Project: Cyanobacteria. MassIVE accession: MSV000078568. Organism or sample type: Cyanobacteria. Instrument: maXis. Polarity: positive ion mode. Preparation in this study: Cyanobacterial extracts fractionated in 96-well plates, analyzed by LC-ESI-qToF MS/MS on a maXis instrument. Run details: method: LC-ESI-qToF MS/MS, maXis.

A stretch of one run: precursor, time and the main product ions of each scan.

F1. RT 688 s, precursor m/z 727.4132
mass & Abund \\
146.122 & 196 \\
189.070 & 179 \\
219.102 & 196 \\
243.943 & 217 \\
506.529 & 186 \\
583.875 & 189 \\
592.809 & 263 \\
606.413 & 263 \\
606.474 & 182 \\
657.296 & 207 \\
658.501 & 228 \\
659.501 & 312 \\
685.370 & 466 \\
685.433 & 1000 \\
686.434 & 863 \\
687.438 & 449 \\
723.505 & 189 \\
725.703 & 182 \\

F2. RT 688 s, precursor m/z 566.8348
mass & Abund \\
100.021 & 163 \\
111.028 & 207 \\
158.966 & 741 \\
214.996 & 183 \\
217.147 & 163 \\
224.169 & 187 \\
226.952 & 1000 \\
283.319 & 159 \\
294.936 & 797 \\
294.990 & 259 \\
296.263 & 219 \\
296.334 & 155 \\
362.926 & 789 \\
430.915 & 681 \\
502.433 & 195 \\
509.539 & 163 \\
522.563 & 175 \\
563.437 & 283 \\

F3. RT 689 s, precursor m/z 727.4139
mass & Abund \\
139.040 & 71 \\
158.965 & 106 \\
189.136 & 73 \\
226.953 & 158 \\
420.886 & 121 \\
478.298 & 69 \\
592.817 & 121 \\
605.408 & 67 \\
606.424 & 69 \\
634.886 & 69 \\
643.488 & 67 \\
685.370 & 69 \\
685.434 & 1000 \\
686.442 & 417 \\
687.434 & 93 \\
706.520 & 79 \\
724.620 & 91 \\
725.501 & 166 \\

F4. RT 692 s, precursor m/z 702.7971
mass & Abund \\
90.982 & 103 \\
128.056 & 103 \\
156.953 & 97 \\
158.965 & 548 \\
226.954 & 1000 \\
227.951 & 112 \\
235.133 & 128 \\
294.939 & 121 \\
362.926 & 196 \\
430.915 & 645 \\
431.915 & 96 \\
498.900 & 330 \\
566.885 & 270 \\
569.389 & 117 \\
634.405 & 142 \\
699.006 & 103 \\
699.993 & 112 \\
701.219 & 115 \\

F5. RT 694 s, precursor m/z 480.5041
mass & Abund \\
206.879 & 176 \\
228.232 & 191 \\
273.131 & 206 \\
279.121 & 221 \\
325.207 & 181 \\
347.187 & 201 \\
364.112 & 226 \\
393.239 & 256 \\
403.269 & 176 \\
408.330 & 306 \\
409.333 & 196 \\
415.329 & 196 \\
441.298 & 1000 \\
442.229 & 181 \\
442.296 & 583 \\
478.491 & 166 \\
478.786 & 176 \\

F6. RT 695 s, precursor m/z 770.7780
mass & Abund \\
158.965 & 211 \\
226.953 & 1000 \\
228.956 & 77 \\
359.209 & 82 \\
362.927 & 437 \\
430.915 & 475 \\
431.925 & 133 \\
432.914 & 92 \\
498.903 & 426 \\
499.906 & 152 \\
566.888 & 352 \\
567.892 & 129 \\
634.879 & 203 \\
635.894 & 105 \\
702.864 & 307 \\
727.491 & 100 \\
728.489 & 74 \\
767.510 & 80 \\

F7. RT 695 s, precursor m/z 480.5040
mass & Abund \\
144.931 & 558 \\
216.927 & 505 \\
217.062 & 621 \\
229.894 & 590 \\
241.936 & 400 \\
242.928 & 463 \\
259.893 & 590 \\
269.302 & 453 \\
315.149 & 516 \\
408.331 & 790 \\
415.049 & 411 \\
428.350 & 432 \\
441.297 & 1000 \\
442.301 & 758 \\
443.309 & 453 \\
445.806 & 453 \\
452.391 & 453 \\
477.341 & 463 \\

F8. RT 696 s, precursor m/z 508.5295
mass & Abund \\
52.983 & 484 \\
251.162 & 549 \\
253.049 & 441 \\
257.268 & 505 \\
299.300 & 430 \\
315.145 & 505 \\
323.014 & 635 \\
355.383 & 420 \\
393.136 & 441 \\
441.295 & 1000 \\
464.503 & 495 \\
469.361 & 538 \\
490.481 & 527 \\
505.392 & 473 \\
505.525 & 420 \\
506.381 & 430 \\
506.523 & 764 \\
506.560 & 430 \\

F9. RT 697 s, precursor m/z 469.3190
mass & Abund \\
265.951 & 49 \\
268.042 & 44 \\
280.966 & 61 \\
297.155 & 46 \\
312.314 & 47 \\
313.187 & 44 \\
345.064 & 51 \\
359.228 & 44 \\
361.336 & 57 \\
371.180 & 44 \\
431.325 & 66 \\
466.319 & 75 \\
466.535 & 931 \\
466.813 & 65 \\
467.290 & 63 \\
467.365 & 59 \\
467.416 & 43 \\
467.537 & 1000 \\

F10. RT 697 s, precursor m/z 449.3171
mass & Abund \\
103.954 & 519 \\
135.053 & 582 \\
178.986 & 468 \\
188.986 & 494 \\
191.983 & 570 \\
226.950 & 1000 \\
235.133 & 519 \\
242.923 & 557 \\
259.024 & 620 \\
261.021 & 519 \\
264.269 & 443 \\
409.025 & 506 \\
423.327 & 418 \\
446.300 & 367 \\
446.794 & 468 \\
447.252 & 519 \\
447.287 & 608 \\

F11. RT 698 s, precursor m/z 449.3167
mass & Abund \\
95.094 & 554 \\
107.970 & 522 \\
123.117 & 565 \\
158.977 & 522 \\
208.830 & 641 \\
226.950 & 1000 \\
227.957 & 631 \\
243.941 & 837 \\
313.180 & 554 \\
381.307 & 771 \\
383.191 & 456 \\
388.292 & 478 \\
397.374 & 489 \\
402.373 & 880 \\
406.328 & 544 \\
407.311 & 500 \\
446.790 & 978 \\
447.356 & 489 \\

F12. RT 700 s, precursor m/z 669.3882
mass & Abund \\
90.980 & 245 \\
158.965 & 571 \\
226.954 & 1000 \\
235.130 & 283 \\
249.146 & 337 \\
255.286 & 272 \\
362.928 & 576 \\
430.910 & 516 \\
467.872 & 250 \\
494.540 & 255 \\
498.903 & 245 \\
500.913 & 245 \\
569.381 & 451 \\
590.729 & 283 \\
598.373 & 739 \\
665.535 & 255 \\
666.472 & 419 \\
666.518 & 353 \\

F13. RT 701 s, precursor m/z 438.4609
mass & Abund \\
186.232 & 660 \\
225.987 & 755 \\
226.949 & 812 \\
242.280 & 736 \\
301.172 & 679 \\
347.947 & 1000 \\
371.159 & 793 \\
395.067 & 774 \\
395.356 & 944 \\
399.873 & 755 \\
405.028 & 944 \\
435.971 & 660 \\
436.659 & 698 \\

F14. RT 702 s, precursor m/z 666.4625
mass & Abund \\
158.962 & 370 \\
226.952 & 1000 \\
227.012 & 232 \\
268.792 & 213 \\
362.926 & 782 \\
363.925 & 256 \\
389.222 & 194 \\
430.916 & 517 \\
436.225 & 223 \\
438.231 & 199 \\
457.255 & 209 \\
465.034 & 218 \\
499.919 & 261 \\
511.568 & 194 \\
566.875 & 223 \\
624.383 & 256 \\
663.447 & 502 \\
664.479 & 403 \\

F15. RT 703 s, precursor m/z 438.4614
mass & Abund \\
149.026 & 551 \\
201.972 & 573 \\
208.945 & 596 \\
226.985 & 584 \\
241.129 & 596 \\
245.260 & 506 \\
270.227 & 495 \\
300.237 & 495 \\
315.025 & 528 \\
315.156 & 1000 \\
318.266 & 517 \\
345.245 & 573 \\
348.790 & 506 \\
371.165 & 618 \\
378.749 & 495 \\
406.222 & 685 \\
434.410 & 551 \\
435.228 & 528 \\

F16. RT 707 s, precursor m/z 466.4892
mass & Abund \\
158.961 & 411 \\
214.223 & 500 \\
214.247 & 402 \\
226.948 & 455 \\
226.967 & 1000 \\
242.280 & 321 \\
245.111 & 438 \\
256.267 & 482 \\
272.289 & 482 \\
293.171 & 321 \\
301.173 & 402 \\
307.252 & 420 \\
345.057 & 313 \\
399.301 & 357 \\
404.188 & 313 \\
446.412 & 321 \\
463.479 & 411 \\
464.528 & 286 \\

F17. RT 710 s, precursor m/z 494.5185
mass & Abund \\
158.965 & 200 \\
226.953 & 1000 \\
242.281 & 57 \\
270.310 & 95 \\
294.940 & 138 \\
326.882 & 55 \\
362.929 & 263 \\
363.790 & 63 \\
363.939 & 64 \\
430.912 & 65 \\
452.483 & 70 \\
453.329 & 78 \\
453.782 & 87 \\
489.430 & 94 \\
490.436 & 84 \\
491.441 & 63 \\
492.545 & 103 \\
492.684 & 55 \\

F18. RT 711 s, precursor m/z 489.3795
mass & Abund \\
83.939 & 448 \\
226.953 & 1000 \\
238.251 & 667 \\
275.099 & 525 \\
313.082 & 500 \\
425.131 & 551 \\
445.147 & 474 \\
449.074 & 500 \\
450.987 & 448 \\
482.168 & 641 \\
486.417 & 474 \\
486.504 & 385 \\
487.364 & 885 \\

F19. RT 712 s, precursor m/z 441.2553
mass & Abund \\
136.121 & 149 \\
172.059 & 123 \\
214.261 & 165 \\
222.126 & 133 \\
269.253 & 114 \\
291.116 & 155 \\
294.234 & 127 \\
295.315 & 117 \\
302.179 & 152 \\
371.169 & 152 \\
389.046 & 146 \\
438.510 & 1000 \\
439.341 & 130 \\
439.505 & 475 \\

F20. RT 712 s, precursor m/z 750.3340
mass & Abund \\
226.954 & 261 \\
249.148 & 116 \\
305.225 & 98 \\
349.196 & 116 \\
617.134 & 120 \\
689.286 & 100 \\
705.498 & 146 \\
706.510 & 146 \\
708.784 & 114 \\
709.380 & 1000 \\
709.461 & 116 \\
710.383 & 723 \\
711.007 & 110 \\
711.383 & 507 \\
712.387 & 433 \\
746.838 & 166 \\
747.491 & 100 \\
747.592 & 150 \\

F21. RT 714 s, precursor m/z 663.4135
mass & Abund \\
152.077 & 326 \\
158.964 & 595 \\
190.900 & 275 \\
226.952 & 797 \\
235.130 & 320 \\
237.146 & 382 \\
252.876 & 494 \\
279.158 & 854 \\
280.167 & 579 \\
281.169 & 1000 \\
293.171 & 298 \\
303.159 & 298 \\
362.928 & 882 \\
430.919 & 506 \\
510.548 & 320 \\
546.574 & 303 \\
660.568 & 388 \\
661.435 & 298 \\

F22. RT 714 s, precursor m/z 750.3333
mass & Abund \\
108.949 & 55 \\
226.952 & 87 \\
277.875 & 59 \\
579.356 & 82 \\
581.371 & 57 \\
653.324 & 60 \\
680.487 & 58 \\
693.348 & 90 \\
695.350 & 90 \\
706.494 & 106 \\
706.855 & 57 \\
709.377 & 1000 \\
710.381 & 360 \\
711.378 & 643 \\
712.377 & 236 \\
713.393 & 95 \\
746.855 & 106 \\
747.852 & 66 \\

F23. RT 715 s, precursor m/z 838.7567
mass & Abund \\
158.967 & 124 \\
226.952 & 1000 \\
227.958 & 116 \\
242.928 & 84 \\
294.933 & 98 \\
333.163 & 93 \\
362.929 & 431 \\
430.921 & 242 \\
452.535 & 82 \\
461.381 & 81 \\
464.121 & 107 \\
471.319 & 84 \\
498.900 & 242 \\
566.893 & 544 \\
634.883 & 254 \\
702.858 & 315 \\
703.863 & 84 \\
770.873 & 217 \\

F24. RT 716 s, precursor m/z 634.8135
mass & Abund \\
140.051 & 70 \\
158.964 & 409 \\
226.952 & 1000 \\
227.958 & 70 \\
282.321 & 77 \\
303.204 & 73 \\
336.226 & 70 \\
362.925 & 556 \\
379.250 & 70 \\
430.911 & 889 \\
431.918 & 97 \\
498.900 & 117 \\
569.388 & 156 \\
570.369 & 117 \\
598.384 & 75 \\
631.441 & 161 \\
631.543 & 94 \\
632.442 & 114 \\

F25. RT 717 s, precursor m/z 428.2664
mass & Abund \\
102.092 & 104 \\
134.097 & 59 \\
158.965 & 198 \\
158.987 & 79 \\
168.059 & 152 \\
207.220 & 75 \\
226.953 & 1000 \\
227.958 & 103 \\
285.124 & 80 \\
287.127 & 58 \\
294.939 & 58 \\
316.185 & 84 \\
356.216 & 333 \\
357.219 & 189 \\
358.217 & 256 \\
384.392 & 67 \\
414.283 & 58 \\
426.459 & 75 \\

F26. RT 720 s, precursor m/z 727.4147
mass & Abund \\
226.949 & 162 \\
243.170 & 131 \\
294.932 & 112 \\
362.926 & 141 \\
386.232 & 110 \\
441.304 & 126 \\
512.793 & 134 \\
524.867 & 126 \\
581.401 & 110 \\
593.185 & 115 \\
662.436 & 141 \\
685.438 & 1000 \\
686.433 & 482 \\
686.514 & 143 \\
687.440 & 303 \\
723.600 & 160 \\
724.644 & 136 \\
725.591 & 153 \\

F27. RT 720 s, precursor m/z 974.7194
mass & Abund \\
129.989 & 101 \\
226.953 & 1000 \\
294.937 & 178 \\
362.929 & 192 \\
430.914 & 219 \\
438.516 & 124 \\
522.613 & 122 \\
566.895 & 157 \\
634.880 & 184 \\
649.187 & 120 \\
702.869 & 426 \\
733.252 & 126 \\
770.852 & 192 \\
773.548 & 109 \\
838.846 & 161 \\
905.246 & 110 \\
906.847 & 122 \\
971.742 & 109 \\

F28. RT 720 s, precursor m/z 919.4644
mass & Abund \\
90.978 & 242 \\
158.982 & 223 \\
191.145 & 242 \\
226.954 & 1000 \\
362.925 & 381 \\
368.791 & 298 \\
479.274 & 260 \\
563.523 & 237 \\
591.258 & 274 \\
593.258 & 288 \\
643.510 & 260 \\
645.236 & 679 \\
646.223 & 260 \\
702.852 & 246 \\
790.003 & 237 \\
864.025 & 251 \\
899.559 & 242 \\
916.579 & 242 \\

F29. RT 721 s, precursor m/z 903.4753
mass & Abund \\
226.951 & 1000 \\
362.926 & 315 \\
430.913 & 355 \\
498.899 & 266 \\
503.245 & 578 \\
520.247 & 284 \\
537.247 & 455 \\
538.257 & 874 \\
565.244 & 709 \\
566.249 & 364 \\
581.271 & 480 \\
607.259 & 283 \\
625.264 & 712 \\
626.267 & 374 \\
634.880 & 401 \\
702.858 & 259 \\
770.846 & 527 \\
901.578 & 416 \\

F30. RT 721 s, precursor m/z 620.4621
mass & Abund \\
156.142 & 268 \\
226.953 & 446 \\
282.317 & 306 \\
292.190 & 312 \\
304.266 & 274 \\
340.352 & 299 \\
351.958 & 299 \\
365.184 & 350 \\
366.299 & 268 \\
381.160 & 274 \\
432.202 & 255 \\
501.217 & 306 \\
525.419 & 261 \\
600.465 & 255 \\
602.538 & 268 \\
617.420 & 573 \\
617.942 & 306 \\
618.412 & 1000 \\

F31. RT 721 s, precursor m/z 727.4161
mass & Abund \\
219.925 & 79 \\
226.954 & 143 \\
291.113 & 80 \\
291.191 & 79 \\
345.168 & 86 \\
362.940 & 90 \\
391.181 & 75 \\
409.375 & 75 \\
456.848 & 75 \\
475.356 & 77 \\
506.534 & 77 \\
642.959 & 99 \\
665.117 & 90 \\
685.432 & 1000 \\
686.438 & 413 \\
687.435 & 143 \\
723.645 & 88 \\
724.621 & 99 \\

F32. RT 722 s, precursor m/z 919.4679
mass & Abund \\
158.970 & 402 \\
226.961 & 1000 \\
362.925 & 1000 \\
388.936 & 379 \\
430.911 & 508 \\
452.967 & 447 \\
477.267 & 417 \\
545.371 & 394 \\
569.215 & 470 \\
582.232 & 530 \\
591.253 & 477 \\
637.311 & 485 \\
645.233 & 432 \\
646.242 & 417 \\
651.863 & 576 \\
770.844 & 485 \\
915.604 & 803 \\
917.550 & 576 \\

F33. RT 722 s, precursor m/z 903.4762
mass & Abund \\
226.952 & 725 \\
362.923 & 291 \\
430.917 & 295 \\
503.249 & 334 \\
521.256 & 316 \\
537.249 & 369 \\
538.256 & 832 \\
539.263 & 266 \\
565.247 & 779 \\
566.247 & 467 \\
581.277 & 331 \\
607.258 & 330 \\
625.266 & 1000 \\
626.266 & 561 \\
634.877 & 464 \\
702.866 & 331 \\
770.860 & 392 \\
901.589 & 284 \\

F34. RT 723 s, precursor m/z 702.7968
mass & Abund \\
82.075 & 89 \\
158.964 & 421 \\
226.951 & 1000 \\
235.130 & 105 \\
290.102 & 83 \\
345.166 & 113 \\
359.210 & 91 \\
362.930 & 300 \\
430.915 & 960 \\
431.916 & 123 \\
479.405 & 98 \\
498.907 & 310 \\
499.373 & 89 \\
566.886 & 214 \\
634.869 & 138 \\
637.420 & 87 \\
688.821 & 89 \\
700.534 & 120 \\

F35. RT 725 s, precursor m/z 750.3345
mass & Abund \\
693.346 & 21 \\
709.382 & 1000 \\
710.385 & 414 \\
711.380 & 474 \\
712.382 & 182 \\
713.384 & 25 \\

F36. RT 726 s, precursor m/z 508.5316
mass & Abund \\
157.103 & 477 \\
158.972 & 660 \\
251.260 & 358 \\
256.296 & 495 \\
283.183 & 358 \\
284.286 & 413 \\
318.803 & 385 \\
373.161 & 422 \\
439.153 & 339 \\
441.294 & 1000 \\
442.291 & 404 \\
442.865 & 404 \\
453.777 & 339 \\
459.126 & 404 \\
466.492 & 615 \\
505.522 & 422 \\
505.803 & 349 \\
506.558 & 596 \\

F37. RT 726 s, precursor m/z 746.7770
mass & Abund \\
158.970 & 26 \\
226.955 & 24 \\
678.586 & 24 \\
693.349 & 95 \\
694.371 & 35 \\
709.381 & 1000 \\
710.383 & 242 \\
711.378 & 204 \\
743.567 & 25 \\

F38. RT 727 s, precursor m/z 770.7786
mass & Abund \\
158.964 & 356 \\
158.985 & 104 \\
226.910 & 108 \\
226.952 & 1000 \\
227.953 & 177 \\
228.952 & 102 \\
362.929 & 208 \\
429.372 & 110 \\
430.914 & 283 \\
473.081 & 144 \\
498.904 & 446 \\
499.916 & 129 \\
566.882 & 386 \\
634.867 & 256 \\
702.875 & 108 \\
705.603 & 106 \\
727.486 & 187 \\
768.414 & 104 \\

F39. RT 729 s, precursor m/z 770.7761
mass & Abund \\
158.966 & 291 \\
226.952 & 1000 \\
227.956 & 102 \\
241.995 & 79 \\
345.172 & 91 \\
362.926 & 425 \\
430.915 & 673 \\
431.919 & 87 \\
498.903 & 879 \\
499.901 & 96 \\
566.890 & 429 \\
567.898 & 196 \\
634.875 & 478 \\
635.871 & 126 \\
636.439 & 80 \\
702.863 & 150 \\
728.493 & 139 \\
770.767 & 86 \\

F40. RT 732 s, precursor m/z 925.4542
mass & Abund \\
226.948 & 288 \\
477.263 & 226 \\
500.255 & 222 \\
515.245 & 529 \\
521.256 & 565 \\
522.256 & 478 \\
543.237 & 290 \\
559.230 & 309 \\
560.241 & 269 \\
571.233 & 396 \\
587.232 & 222 \\
588.231 & 332 \\
603.259 & 235 \\
647.242 & 224 \\
799.548 & 1000 \\
800.552 & 472 \\
922.006 & 952 \\
923.004 & 383 \\

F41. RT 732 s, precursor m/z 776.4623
mass & Abund \\
147.115 & 211 \\
158.961 & 401 \\
226.954 & 397 \\
242.915 & 237 \\
243.082 & 530 \\
362.932 & 409 \\
396.141 & 207 \\
420.852 & 289 \\
441.166 & 211 \\
473.074 & 470 \\
497.312 & 1000 \\
519.291 & 254 \\
520.294 & 203 \\
521.306 & 276 \\
565.239 & 216 \\
577.323 & 259 \\
633.775 & 233 \\
774.365 & 263 \\

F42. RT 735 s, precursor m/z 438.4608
mass & Abund \\
250.059 & 614 \\
253.138 & 877 \\
265.095 & 649 \\
301.183 & 737 \\
350.842 & 754 \\
356.302 & 719 \\
377.248 & 1000 \\
407.319 & 772 \\

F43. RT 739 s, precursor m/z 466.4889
mass & Abund \\
55.022 & 247 \\
214.247 & 242 \\
226.954 & 1000 \\
237.796 & 305 \\
276.156 & 247 \\
284.813 & 253 \\
295.162 & 279 \\
312.269 & 268 \\
331.197 & 300 \\
353.268 & 258 \\
362.916 & 268 \\
363.926 & 274 \\
399.198 & 258 \\
400.189 & 258 \\
430.922 & 263 \\
448.872 & 232 \\
464.302 & 384 \\
464.525 & 405 \\

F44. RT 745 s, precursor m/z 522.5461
mass & Abund \\
226.955 & 513 \\
270.287 & 539 \\
270.315 & 923 \\
271.325 & 650 \\
318.905 & 470 \\
329.258 & 453 \\
330.845 & 616 \\
344.348 & 496 \\
402.774 & 539 \\
441.300 & 496 \\
453.286 & 504 \\
471.878 & 427 \\
473.531 & 453 \\
480.513 & 838 \\
481.515 & 590 \\
519.340 & 419 \\
520.322 & 419 \\
520.575 & 1000 \\

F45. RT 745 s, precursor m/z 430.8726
mass & Abund \\
158.966 & 192 \\
159.991 & 81 \\
161.885 & 69 \\
206.161 & 54 \\
222.076 & 58 \\
226.952 & 1000 \\
227.957 & 69 \\
228.960 & 54 \\
362.930 & 65 \\
429.299 & 65 \\

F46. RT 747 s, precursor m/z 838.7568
mass & Abund \\
158.962 & 230 \\
226.953 & 1000 \\
227.958 & 161 \\
244.824 & 103 \\
294.937 & 197 \\
297.011 & 92 \\
306.178 & 84 \\
362.932 & 84 \\
430.910 & 144 \\
502.885 & 98 \\
537.220 & 84 \\
556.786 & 84 \\
566.893 & 456 \\
583.448 & 94 \\
634.892 & 100 \\
702.858 & 209 \\
704.903 & 100 \\
770.838 & 126 \\
